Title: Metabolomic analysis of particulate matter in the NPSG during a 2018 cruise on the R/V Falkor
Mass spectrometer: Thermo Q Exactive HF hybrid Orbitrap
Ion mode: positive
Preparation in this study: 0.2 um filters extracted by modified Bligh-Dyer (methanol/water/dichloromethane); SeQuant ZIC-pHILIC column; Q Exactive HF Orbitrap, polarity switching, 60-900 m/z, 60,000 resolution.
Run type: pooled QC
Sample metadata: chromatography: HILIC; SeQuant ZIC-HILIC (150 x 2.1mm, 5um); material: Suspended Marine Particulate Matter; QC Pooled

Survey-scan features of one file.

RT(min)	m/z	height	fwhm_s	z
0.06	61.029	1.3e6	4	1
0.11	88.076	5.4e7	4	-
0.11	72.081	3.3e7	6	1
0.11	112.076	2.0e7	4	-
0.11	114.092	1.9e7	4	1
0.11	96.081	1.7e7	4	-
0.11	70.066	7.3e6	5	-
0.11	98.097	7.2e6	4	-
0.11	130.086	4.9e6	5	-
0.11	86.061	4.7e6	5	-
0.11	226.937	3.9e6	3	1
0.11	101.071	3.5e6	4	-
0.11	292.908	2.7e6	3	1
0.11	109.076	2.2e6	4	-
0.11	116.107	2.2e6	5	-
0.11	74.061	1.9e6	5	-
0.11	61.040	1.4e6	10	-
0.11	100.113	1.3e6	4	-
0.11	60.045	9.8e5	6	-
0.11	231.116	9.8e5	5	-
0.11	113.071	9.7e5	4	-
0.11	187.945	9.3e5	5	-
0.11	94.066	8.5e5	5	-
0.11	268.894	8.2e5	4	-
0.11	84.056	7.5e5	5	-
0.11	125.071	6.1e5	6	-
0.11	75.056	5.8e5	5	-
0.11	95.061	5.5e5	6	-
0.11	102.092	4.7e5	5	-
0.11	142.123	4.0e5	5	-
0.13	124.087	4.2e6	5	-
0.13	98.072	3.2e6	4	-
0.13	102.034	8.3e5	4	-
0.13	103.051	6.7e5	7	-
0.14	87.092	3.2e7	4	-
0.14	74.097	1.6e7	3	-
0.14	446.846	1.3e7	6	1
0.14	402.882	8.7e6	17	-
0.14	424.864	7.6e6	6	-
0.14	486.839	6.8e6	6	1
